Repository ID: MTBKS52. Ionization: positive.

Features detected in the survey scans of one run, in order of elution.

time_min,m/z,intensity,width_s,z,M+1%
5.92,100.510,1.2e1,19,-,-
5.92,527.150,1.2e1,3,-,-
5.93,358.150,2.3e1,4,-,-
5.94,1706.023,1.7e1,3,-,-
5.96,115.968,1.8e1,11,-,-
5.97,114.975,1.6e1,3,-,-
5.97,143.967,8.7e0,7,-,-
6.00,145.931,1.4e1,4,-,-
6.00,102.013,1.3e1,7,-,-
6.05,469.112,2.0e1,4,-,-
6.05,631.164,1.4e1,4,-,-
6.06,169.982,1.9e1,8,-,-
6.07,775.232,2.9e1,4,-,-
6.07,102.015,1.4e1,4,-,-
6.07,353.093,1.1e1,3,-,-
6.08,111.987,1.9e1,9,-,-
6.09,139.025,1.0e1,10,-,-
6.10,114.971,1.5e1,7,-,-
6.10,761.199,1.4e1,3,-,-
6.11,112.962,1.2e1,9,-,-
6.12,629.140,3.3e1,3,-,-
6.12,115.970,1.7e1,4,-,-
6.14,143.962,1.5e1,4,-,-
6.16,169.981,1.4e1,6,-,-
6.16,186.964,4.2e1,6,-,-
6.16,156.974,1.2e1,8,-,-
6.16,258.895,1.1e1,4,-,-
6.17,158.008,2.8e1,5,-,-
6.17,100.511,1.1e1,3,-,-
6.18,154.994,1.7e1,3,-,-
6.19,130.010,1.4e1,6,-,-
6.21,171.998,1.2e1,7,-,-
6.22,159.969,1.6e1,7,-,-
6.22,115.971,1.4e1,9,-,-
6.23,141.964,3.3e1,5,-,-
6.23,110.018,1.7e1,6,-,-
6.24,145.933,1.6e1,8,-,-
6.26,236.944,9.9e0,6,-,-
6.27,171.994,1.4e1,7,-,-
6.27,117.960,1.0e1,8,-,-
6.29,689.210,3.2e1,3,-,-
6.33,613.170,2.6e1,3,-,-
6.33,715.306,2.3e1,3,-,-
6.33,111.987,2.2e1,13,-,-
6.33,156.965,1.2e1,3,-,-
6.33,643.377,2.5e1,3,1,28
6.33,113.016,9.1e0,11,-,-
6.34,182.982,1.7e1,4,-,-
6.34,437.294,1.1e1,4,-,-
6.35,669.184,3.1e1,4,-,-
6.36,156.975,1.7e1,3,-,-
6.37,169.985,1.4e1,6,-,-
6.38,158.005,2.0e1,5,-,-
6.38,143.960,9.6e0,7,-,-
6.38,100.510,1.2e1,14,-,-
6.39,141.964,4.2e1,29,-,-
6.39,145.934,1.3e1,3,-,-
6.39,159.971,1.0e1,5,-,-
6.41,130.012,1.3e1,8,-,-
6.43,236.946,1.2e1,5,-,-
6.47,117.939,1.1e1,10,-,-
6.48,419.105,5.1e1,4,-,-
6.48,171.998,1.6e1,6,-,-
6.49,154.992,1.5e1,3,-,-
6.49,139.993,1.1e1,5,-,-
6.51,110.020,2.9e1,49,-,-
6.52,102.014,1.1e1,10,-,-
6.52,143.963,9.1e0,4,-,-
6.55,158.006,2.9e1,9,-,-
6.55,117.935,9.5e0,6,-,-
6.56,115.969,1.6e1,7,-,-
6.56,236.939,1.1e1,8,-,-
6.57,111.986,2.6e1,10,-,-
6.58,115.966,1.2e1,3,-,-
6.59,114.969,1.6e1,4,-,-
6.60,139.991,1.1e1,5,-,-
6.61,154.992,1.6e1,5,-,-
6.61,112.964,1.5e1,5,-,-
6.62,315.240,2.8e1,4,-,-
6.62,567.320,1.8e1,4,-,-
6.62,513.311,1.5e1,4,-,-
6.62,800.293,1.2e1,3,-,-
6.62,801.323,1.1e1,3,-,-
6.62,187.964,9.1e0,6,-,-
6.62,802.291,9.1e0,2,-,-
6.63,549.306,2.6e1,4,-,-
6.63,111.522,1.2e1,6,-,-
6.64,145.935,1.7e1,6,-,-
6.64,241.890,1.3e1,4,-,-
6.64,100.513,1.2e1,5,-,-
6.68,301.259,9.1e0,5,-,-
6.68,117.963,8.5e0,7,-,-
6.71,158.009,2.2e1,4,-,-
6.71,159.969,1.6e1,17,-,-
6.72,317.251,1.5e1,3,-,-
6.73,158.007,2.8e1,10,-,-
6.77,156.971,1.6e1,3,-,-
6.77,114.975,1.2e1,6,-,-
6.79,111.524,9.1e0,3,-,-
6.80,115.968,1.9e1,10,-,-
